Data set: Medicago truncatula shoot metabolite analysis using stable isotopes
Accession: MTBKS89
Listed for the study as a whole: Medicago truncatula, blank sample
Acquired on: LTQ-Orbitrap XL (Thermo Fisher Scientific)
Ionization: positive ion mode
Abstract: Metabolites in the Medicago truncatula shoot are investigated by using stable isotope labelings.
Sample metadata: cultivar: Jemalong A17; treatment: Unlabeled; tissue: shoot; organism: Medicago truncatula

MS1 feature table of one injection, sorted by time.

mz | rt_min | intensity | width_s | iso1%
131.129 | 5.15 | 1.1e6 | 11 | -
147.113 | 5.25 | 2.4e6 | 10 | 7
131.129 | 5.32 | 3.0e6 | 7 | -
190.912 | 5.38 | 1.6e6 | 5 | -
122.925 | 5.43 | 6.2e6 | 8 | -
258.900 | 5.43 | 1.8e6 | 23 | 4
494.810 | 5.43 | 8.8e5 | 20 | 7
131.129 | 5.48 | 7.6e6 | 11 | -
122.925 | 5.55 | 1.3e7 | 10 | -
206.886 | 5.55 | 5.6e6 | 10 | -
106.951 | 5.55 | 1.9e6 | 19 | -
124.923 | 5.55 | 1.8e6 | 12 | -
426.823 | 5.55 | 1.8e6 | 19 | 6
510.784 | 5.58 | 1.8e6 | 19 | 7
342.861 | 5.58 | 1.5e6 | 21 | -
678.707 | 5.58 | 1.3e6 | 18 | 9
594.746 | 5.60 | 1.4e6 | 18 | -
846.630 | 5.60 | 8.6e5 | 13 | 27
131.129 | 5.63 | 1.7e7 | 12 | 5
122.925 | 5.63 | 1.5e7 | 6 | -
274.874 | 5.63 | 5.3e6 | 19 | 3
190.912 | 5.63 | 3.6e6 | 19 | 3
526.758 | 5.63 | 3.1e6 | 15 | 6
442.797 | 5.63 | 3.0e6 | 16 | 5
610.720 | 5.63 | 1.9e6 | 13 | 7
694.681 | 5.63 | 1.4e6 | 12 | 12
169.085 | 5.63 | 1.2e6 | 10 | 6
762.669 | 5.63 | 1.1e6 | 15 | 17
290.848 | 5.65 | 1.1e7 | 15 | 4
358.835 | 5.65 | 3.5e6 | 18 | 5
542.732 | 5.65 | 2.8e6 | 13 | -
458.771 | 5.65 | 2.7e6 | 13 | 5
544.730 | 5.65 | 1.3e6 | 13 | 9
778.643 | 5.65 | 1.1e6 | 12 | 19
626.694 | 5.65 | 1.0e6 | 12 | -
862.604 | 5.65 | 8.6e5 | 12 | 25
206.886 | 5.67 | 8.4e6 | 10 | 2
374.809 | 5.67 | 2.2e6 | 13 | 4
294.196 | 5.67 | 1.2e6 | 18 | 14
122.925 | 5.70 | 1.8e7 | 9 | 1
164.074 | 5.70 | 3.4e6 | 7 | 6
212.852 | 5.70 | 2.6e6 | 7 | -
296.813 | 5.70 | 2.4e6 | 6 | -
380.775 | 5.70 | 2.0e6 | 6 | -
202.030 | 5.70 | 1.7e6 | 10 | 6
140.011 | 5.70 | 1.6e6 | 9 | -
464.737 | 5.70 | 1.2e6 | 6 | -
548.698 | 5.70 | 1.1e6 | 6 | -
364.801 | 5.70 | 1.0e6 | 6 | -
448.763 | 5.70 | 9.3e5 | 6 | -
280.840 | 5.70 | 9.1e5 | 6 | -
616.686 | 5.70 | 8.7e5 | 6 | -
532.724 | 5.70 | 8.6e5 | 6 | -
174.896 | 5.72 | 1.8e6 | 7 | -
156.077 | 5.75 | 3.2e6 | 7 | 6
194.033 | 5.75 | 2.3e6 | 6 | -
231.989 | 5.75 | 1.6e6 | 4 | -
297.037 | 5.75 | 1.5e6 | 4 | -
215.054 | 5.75 | 1.2e6 | 4 | -
315.950 | 5.75 | 1.0e6 | 6 | -
213.075 | 5.77 | 1.6e7 | 6 | 7
349.231 | 5.77 | 1.3e7 | 4 | -
251.031 | 5.77 | 5.7e6 | 6 | -
523.343 | 5.77 | 4.9e6 | 4 | -
338.186 | 5.77 | 2.5e6 | 6 | -
177.098 | 5.77 | 2.0e6 | 9 | -
196.048 | 5.77 | 1.2e6 | 6 | -
235.057 | 5.77 | 8.6e5 | 6 | -
175.119 | 5.80 | 1.1e8 | 6 | 6
176.116 | 5.80 | 1.5e6 | 6 | -
133.061 | 5.82 | 3.3e7 | 6 | -
208.973 | 5.82 | 3.1e6 | 6 | -
164.074 | 5.82 | 2.6e6 | 9 | -
307.173 | 5.82 | 1.7e6 | 5 | -
102.055 | 5.82 | 1.4e6 | 17 | -
171.017 | 5.85 | 1.3e7 | 8 | 5
303.070 | 5.85 | 2.2e6 | 6 | 7
155.043 | 5.85 | 1.1e6 | 24 | -
567.177 | 5.85 | 9.7e5 | 5 | -
133.061 | 5.90 | 2.6e8 | 8 | 0
265.114 | 5.90 | 3.9e7 | 11 | 9
134.064 | 5.90 | 1.1e7 | 11 | 2
529.222 | 5.90 | 7.8e6 | 10 | 13
397.168 | 5.90 | 6.0e6 | 11 | 12
793.329 | 5.90 | 3.6e6 | 8 | 26
661.275 | 5.90 | 3.4e6 | 10 | 18
925.383 | 5.90 | 3.0e6 | 8 | 28
595.249 | 5.90 | 2.4e6 | 8 | 48
178.119 | 5.90 | 2.3e6 | 11 | 5
529.724 | 5.90 | 2.0e6 | 8 | 49
837.347 | 5.90 | 1.9e6 | 7 | 18
859.356 | 5.90 | 1.7e6 | 8 | 62
134.058 | 5.90 | 1.7e6 | 11 | -
727.302 | 5.90 | 1.5e6 | 8 | 55
793.663 | 5.90 | 1.4e6 | 8 | -
837.682 | 5.90 | 1.4e6 | 7 | -
1057.437 | 5.90 | 1.4e6 | 7 | 39
881.365 | 5.90 | 1.4e6 | 8 | 91
969.401 | 5.90 | 1.4e6 | 7 | 33
925.717 | 5.90 | 1.3e6 | 7 | 13
116.034 | 5.90 | 1.3e6 | 13 | -
969.735 | 5.90 | 1.2e6 | 7 | 19
661.777 | 5.90 | 1.1e6 | 8 | 52
925.885 | 5.90 | 1.1e6 | 7 | 76
793.831 | 5.90 | 1.0e6 | 8 | 90
1013.419 | 5.90 | 1.0e6 | 7 | 109
749.311 | 5.90 | 1.0e6 | 8 | 98
926.052 | 5.90 | 9.8e5 | 7 | 86
991.410 | 5.90 | 9.8e5 | 8 | 84
1057.770 | 5.90 | 9.0e5 | 7 | -
838.016 | 5.90 | 8.8e5 | 7 | -
970.070 | 5.90 | 8.4e5 | 7 | -
133.058 | 5.93 | 3.1e6 | 8 | -
133.055 | 5.93 | 1.6e6 | 10 | -
133.065 | 5.93 | 1.2e6 | 16 | -
133.066 | 5.93 | 1.1e6 | 10 | -
133.061 | 5.98 | 1.4e8 | 5 | -
134.045 | 5.98 | 1.6e6 | 8 | -
578.210 | 5.98 | 1.1e6 | 8 | 37
627.199 | 5.98 | 1.0e6 | 8 | 16
644.237 | 5.98 | 9.6e5 | 8 | 12
133.061 | 6.03 | 6.9e7 | 9 | -
147.077 | 6.03 | 1.8e7 | 9 | -
130.050 | 6.03 | 2.5e6 | 8 | 6
130.050 | 6.06 | 2.7e6 | 6 | 5
279.130 | 6.06 | 1.8e6 | 9 | 8
185.033 | 6.06 | 1.3e6 | 8 | 5
133.058 | 6.06 | 1.1e6 | 6 | -
147.077 | 6.08 | 1.9e7 | 8 | -
184.074 | 6.08 | 6.4e6 | 6 | 6
120.066 | 6.11 | 1.4e6 | 8 | 5
148.060 | 6.25 | 1.1e7 | 8 | 6
265.112 | 6.25 | 4.5e6 | 8 | -
134.081 | 6.25 | 1.7e6 | 8 | 7
189.135 | 6.25 | 1.4e6 | 6 | 8
104.107 | 6.29 | 1.2e7 | 8 | 5
270.202 | 6.29 | 1.3e6 | 6 | 9
104.071 | 6.32 | 2.4e6 | 9 | 5
262.103 | 6.32 | 1.4e6 | 8 | 10
195.087 | 6.35 | 3.0e6 | 8 | 6
176.103 | 6.35 | 1.9e6 | 6 | 6
177.061 | 6.37 | 1.5e6 | 6 | -
215.018 | 6.40 | 1.3e6 | 5 | -
133.061 | 6.42 | 9.8e6 | 12 | -
117.030 | 6.42 | 8.4e5 | 12 | -
134.056 | 6.47 | 6.8e6 | 5 | 3
309.116 | 6.47 | 3.1e6 | 15 | 9
177.062 | 6.50 | 5.5e7 | 11 | 4
353.117 | 6.50 | 1.6e7 | 9 | 9
134.056 | 6.50 | 6.8e6 | 14 | 3
529.172 | 6.50 | 2.9e6 | 9 | 12
222.120 | 6.50 | 2.5e6 | 12 | 8
705.227 | 6.50 | 2.2e6 | 9 | 16
881.282 | 6.50 | 8.5e5 | 8 | 19
134.056 | 6.52 | 5.9e6 | 12 | 4
215.018 | 6.55 | 5.1e6 | 15 | 5
375.099 | 6.55 | 2.0e6 | 14 | 9
121.072 | 6.55 | 1.5e6 | 6 | 2
199.044 | 6.58 | 2.2e6 | 17 | 4
202.082 | 6.58 | 1.4e6 | 6 | 6
133.061 | 6.63 | 6.9e6 | 23 | 5
304.162 | 6.63 | 1.2e6 | 8 | 11
154.119 | 6.63 | 1.0e6 | 6 | 4
191.103 | 6.65 | 2.5e6 | 8 | 7
427.096 | 6.76 | 9.3e5 | 8 | 13
159.051 | 6.79 | 2.6e6 | 10 | 5
203.150 | 6.82 | 1.6e6 | 8 | 8
116.071 | 6.84 | 7.0e6 | 6 | 6
286.114 | 6.84 | 8.8e5 | 8 | 10
381.080 | 6.87 | 3.5e6 | 16 | 13
365.106 | 6.87 | 2.5e6 | 18 | 14
458.188 | 6.87 | 1.7e6 | 8 | 19
475.178 | 6.89 | 3.4e6 | 15 | 17
519.179 | 6.89 | 1.7e6 | 15 | 17
723.197 | 6.89 | 9.8e5 | 12 | 28
702.267 | 6.92 | 4.5e6 | 10 | 26
343.124 | 6.92 | 4.1e6 | 12 | 15
325.113 | 6.92 | 3.9e6 | 12 | 14
685.241 | 6.92 | 1.7e6 | 9 | 27
707.223 | 6.92 | 1.5e6 | 13 | 28
161.092 | 6.92 | 1.4e6 | 9 | 7
134.081 | 6.92 | 1.3e6 | 5 | 14
523.188 | 6.92 | 1.0e6 | 9 | 16
360.150 | 6.95 | 1.8e7 | 12 | 13
388.182 | 6.95 | 1.7e7 | 12 | 16
1044.384 | 6.95 | 3.6e6 | 9 | 41
730.299 | 6.95 | 2.4e6 | 9 | 32
270.119 | 6.98 | 1.0e6 | 14 | -
138.055 | 7.04 | 7.1e6 | 5 | 8
302.145 | 7.04 | 3.5e6 | 8 | 11
330.176 | 7.04 | 3.2e6 | 6 | 13
285.118 | 7.04 | 1.6e6 | 8 | 10
323.074 | 7.04 | 9.6e5 | 8 | 12
133.061 | 7.06 | 3.4e6 | 17 | -
139.058 | 7.12 | 5.8e6 | 9 | 4
360.187 | 7.12 | 1.1e6 | 8 | 14
138.055 | 7.14 | 8.8e7 | 8 | 7
275.103 | 7.14 | 8.3e6 | 6 | 15
412.151 | 7.14 | 2.0e6 | 5 | 22
315.129 | 7.14 | 1.5e6 | 8 | 12
332.155 | 7.14 | 1.1e6 | 8 | 11
176.011 | 7.14 | 8.7e5 | 8 | 8
247.043 | 7.19 | 8.6e5 | 14 | 9
242.087 | 7.22 | 1.7e6 | 15 | 9
193.071 | 7.25 | 3.7e6 | 6 | 8
162.113 | 7.25 | 2.8e6 | 8 | 9
330.140 | 7.25 | 2.6e6 | 12 | 11
228.108 | 7.25 | 2.3e6 | 6 | 7
256.139 | 7.25 | 1.8e6 | 6 | -
233.063 | 7.25 | 1.6e6 | 6 | 10
358.171 | 7.25 | 1.2e6 | 12 | 14
249.037 | 7.25 | 1.0e6 | 6 | -
287.197 | 7.27 | 1.4e7 | 6 | 15
175.108 | 7.27 | 8.1e6 | 6 | 9
145.105 | 7.27 | 4.9e6 | 6 | 4
316.161 | 7.27 | 3.8e6 | 6 | 11
344.192 | 7.27 | 3.3e6 | 6 | 14
299.134 | 7.27 | 2.7e6 | 6 | 13
202.082 | 7.27 | 2.1e6 | 6 | -
256.082 | 7.27 | 2.1e6 | 6 | 11
242.124 | 7.27 | 2.0e6 | 6 | -
137.081 | 7.27 | 1.9e6 | 6 | 5
225.097 | 7.27 | 1.6e6 | 6 | -
348.071 | 7.27 | 1.5e6 | 4 | -
191.066 | 7.27 | 1.3e6 | 6 | -
270.155 | 7.27 | 1.2e6 | 6 | -
170.056 | 7.27 | 1.2e6 | 6 | -
198.088 | 7.27 | 1.0e6 | 6 | -
144.104 | 7.27 | 1.0e6 | 7 | 18
219.061 | 7.27 | 9.8e5 | 6 | -
321.116 | 7.27 | 9.8e5 | 6 | 12
664.117 | 7.27 | 9.8e5 | 4 | -
337.090 | 7.27 | 9.2e5 | 6 | -
224.059 | 7.27 | 8.6e5 | 8 | -
163.060 | 7.27 | 8.6e5 | 7 | -
144.102 | 7.30 | 3.0e7 | 9 | 1
340.124 | 7.30 | 2.7e6 | 7 | 14
118.086 | 7.30 | 1.2e6 | 4 | -
368.156 | 7.30 | 1.2e6 | 6 | 15
160.072 | 7.30 | 1.2e6 | 4 | -
192.051 | 7.30 | 1.1e6 | 6 | -
150.078 | 7.30 | 1.0e6 | 6 | -
662.215 | 7.30 | 9.2e5 | 7 | 21
151.060 | 7.30 | 8.9e5 | 9 | -
133.061 | 7.34 | 3.3e6 | 10 | -
273.192 | 7.34 | 2.1e6 | 6 | 12
289.187 | 7.34 | 1.4e6 | 7 | 12
118.086 | 7.37 | 8.5e6 | 6 | 8
130.086 | 7.37 | 2.6e6 | 6 | 6
189.124 | 7.37 | 9.6e5 | 7 | 7
118.086 | 7.39 | 1.1e7 | 6 | 6
118.086 | 7.44 | 5.6e6 | 6 | 11
118.086 | 7.49 | 2.6e6 | 7 | -
133.061 | 7.61 | 2.0e6 | 15 | -
138.055 | 7.67 | 2.0e6 | 21 | -
144.102 | 7.73 | 2.2e6 | 9 | -
133.061 | 7.79 | 1.8e6 | 11 | -
138.055 | 7.79 | 1.0e6 | 17 | -
144.102 | 7.92 | 3.5e6 | 9 | -
144.102 | 7.98 | 3.4e6 | 23 | -
133.061 | 8.07 | 1.6e6 | 13 | -
144.102 | 8.14 | 2.5e6 | 19 | -
158.118 | 8.14 | 1.3e6 | 17 | -
133.061 | 8.27 | 1.5e6 | 29 | -
158.118 | 8.33 | 1.6e6 | 19 | -
158.118 | 8.53 | 2.5e6 | 12 | -
133.061 | 8.69 | 1.3e6 | 34 | -
158.118 | 8.90 | 5.0e6 | 13 | 9
150.058 | 9.03 | 2.0e6 | 6 | 6
158.118 | 9.06 | 1.3e7 | 12 | 0
150.058 | 9.06 | 1.5e6 | 9 | 7
159.121 | 9.06 | 1.2e6 | 10 | 3
315.228 | 9.06 | 1.1e6 | 7 | 17
158.118 | 9.42 | 1.9e6 | 24 | -
133.061 | 9.45 | 1.1e6 | 48 | -
205.082 | 9.73 | 4.9e6 | 8 | -
205.082 | 9.86 | 7.1e6 | 16 | 8
205.082 | 10.19 | 2.0e6 | 18 | -
146.093 | 10.22 | 3.7e6 | 7 | 5
150.059 | 10.25 | 4.6e6 | 5 | 6
348.071 | 10.25 | 9.2e5 | 5 | 11
158.118 | 10.27 | 1.6e7 | 11 | 0
308.091 | 10.27 | 1.9e6 | 7 | 12
159.121 | 10.27 | 1.4e6 | 9 | 3
315.228 | 10.27 | 9.7e5 | 5 | 18
316.161 | 10.53 | 8.8e5 | 10 | 13
314.181 | 10.77 | 1.2e6 | 18 | 14
215.016 | 10.80 | 9.6e5 | 16 | 8
210.061 | 10.83 | 1.4e6 | 18 | 8
231.084 | 11.00 | 1.4e6 | 28 | 9
226.129 | 11.00 | 1.1e6 | 32 | 9
162.076 | 11.06 | 1.0e6 | 12 | 7
256.139 | 11.20 | 8.9e5 | 18 | 10
205.082 | 11.37 | 1.1e7 | 15 | 8
130.050 | 11.58 | 1.0e6 | 16 | 6
231.084 | 12.21 | 3.8e6 | 20 | 9
254.160 | 12.21 | 1.4e6 | 18 | 11
439.179 | 12.21 | 1.3e6 | 18 | 18
226.129 | 12.24 | 4.7e6 | 16 | 8
332.134 | 12.24 | 4.1e6 | 5 | -
209.102 | 12.24 | 3.2e6 | 16 | 8
307.084 | 12.24 | 3.2e6 | 5 | 21
163.060 | 12.24 | 1.8e6 | 9 | 6
436.171 | 12.24 | 1.5e6 | 8 | 41
332.123 | 12.24 | 1.2e6 | 14 | 23
613.160 | 12.24 | 9.9e5 | 5 | 21
228.076 | 12.24 | 8.8e5 | 20 | 19
205.082 | 12.24 | 8.4e5 | 5 | 8
291.105 | 12.27 | 1.7e6 | 7 | -
286.150 | 12.27 | 1.4e6 | 5 | -
314.181 | 12.30 | 1.6e6 | 7 | 14
229.155 | 12.30 | 9.7e5 | 15 | 12
284.125 | 12.37 | 9.8e5 | 8 | 13
322.107 | 12.40 | 1.4e6 | 10 | 12
314.091 | 12.43 | 1.8e6 | 9 | 24
132.102 | 12.49 | 4.0e6 | 10 | -
221.092 | 12.49 | 2.3e6 | 10 | 12
312.129 | 12.52 | 2.7e6 | 10 | 12
133.105 | 12.59 | 1.0e6 | 8 | 3
132.102 | 12.62 | 1.6e7 | 10 | 7
158.081 | 12.65 | 1.2e6 | 11 | 7
182.081 | 12.69 | 1.0e6 | 15 | -
314.091 | 12.75 | 2.6e6 | 7 | 22
627.176 | 12.75 | 1.0e6 | 7 | 21
182.081 | 12.90 | 2.8e6 | 7 | 10
241.155 | 12.90 | 8.7e5 | 37 | 13
132.102 | 12.99 | 1.5e7 | 13 | 6
442.192 | 12.99 | 1.1e6 | 15 | 19
132.102 | 13.02 | 1.6e7 | 13 | 5
328.124 | 13.14 | 6.4e6 | 10 | 11
333.080 | 13.14 | 1.8e6 | 9 | 12
311.098 | 13.14 | 1.4e6 | 8 | 12
356.156 | 13.14 | 1.4e6 | 8 | 14
293.087 | 13.14 | 9.8e5 | 8 | 11
268.104 | 13.20 | 2.6e6 | 10 | 12
275.110 | 13.34 | 9.1e5 | 15 | 11
321.099 | 13.38 | 1.6e6 | 10 | 23
270.155 | 13.38 | 1.4e6 | 15 | 11
253.128 | 13.38 | 1.1e6 | 15 | 11
298.186 | 13.38 | 9.7e5 | 15 | 13
203.082 | 13.80 | 1.1e6 | 9 | 12
221.092 | 13.83 | 3.5e6 | 9 | 12
418.135 | 13.83 | 1.2e6 | 11 | 17
133.061 | 13.86 | 1.2e6 | 8 | -
282.155 | 13.89 | 9.4e5 | 14 | 12
306.101 | 13.96 | 1.4e6 | 9 | 12
267.144 | 14.18 | 1.4e6 | 10 | 12
312.202 | 14.18 | 1.3e6 | 10 | 15
289.126 | 14.22 | 1.5e6 | 10 | 11
245.100 | 14.25 | 2.4e6 | 10 | 9
464.202 | 14.25 | 1.8e6 | 8 | 40
353.147 | 14.25 | 1.6e6 | 8 | 28
223.118 | 14.25 | 1.4e6 | 10 | 9
242.091 | 14.25 | 1.3e6 | 10 | 21
240.145 | 14.25 | 1.1e6 | 10 | 9
342.141 | 14.35 | 3.0e6 | 10 | 15
328.197 | 14.49 | 2.1e6 | 10 | 14
298.186 | 14.89 | 1.4e6 | 11 | 13
308.134 | 15.07 | 9.8e5 | 9 | 13
166.089 | 15.39 | 1.5e6 | 9 | -
564.266 | 15.39 | 1.2e6 | 9 | 28
166.086 | 15.42 | 8.4e7 | 9 | 4
120.081 | 15.42 | 1.1e7 | 7 | 8
167.090 | 15.42 | 8.3e6 | 7 | 4
488.167 | 15.42 | 1.2e6 | 9 | 23
331.166 | 15.42 | 9.5e5 | 7 | 22
460.182 | 15.45 | 3.8e6 | 9 | 24
323.088 | 15.45 | 1.5e6 | 12 | 15
317.085 | 15.50 | 1.5e6 | 10 | 12
312.129 | 15.53 | 5.1e6 | 9 | 12
355.150 | 15.53 | 1.8e6 | 10 | 17
340.161 | 15.53 | 1.1e6 | 9 | 13
200.092 | 15.65 | 3.0e6 | 10 | 10
320.109 | 15.82 | 8.4e5 | 10 | 12
355.150 | 15.85 | 3.0e6 | 9 | 16
220.118 | 15.97 | 7.1e6 | 9 | 10
221.092 | 16.03 | 1.4e6 | 20 | 12
281.150 | 16.05 | 3.3e6 | 9 | 15
259.116 | 16.28 | 9.5e5 | 8 | 10
356.156 | 16.35 | 8.7e5 | 12 | 16
135.102 | 16.47 | 3.2e6 | 7 | 6
342.212 | 16.49 | 1.8e7 | 12 | 15
314.181 | 16.49 | 1.2e7 | 8 | 13
319.137 | 16.49 | 5.9e6 | 10 | 13
392.101 | 16.49 | 3.9e6 | 8 | 17
297.155 | 16.49 | 1.4e6 | 8 | 12
158.081 | 16.55 | 2.7e6 | 14 | 8
135.102 | 16.55 | 1.0e6 | 5 | -
332.134 | 16.58 | 1.5e6 | 10 | 17
203.139 | 16.58 | 1.1e6 | 13 | 10
356.156 | 16.82 | 1.3e6 | 8 | 14
340.114 | 16.82 | 8.5e5 | 10 | 14
353.145 | 16.85 | 1.1e6 | 17 | 14
326.145 | 16.89 | 2.9e6 | 10 | 14
342.176 | 17.16 | 4.0e6 | 10 | 14
347.132 | 17.16 | 1.9e6 | 10 | 14
355.114 | 17.36 | 1.5e6 | 8 | 14
353.135 | 17.40 | 1.3e6 | 10 | 17
326.145 | 17.55 | 1.9e7 | 9 | 13
634.257 | 17.55 | 5.1e6 | 9 | 27
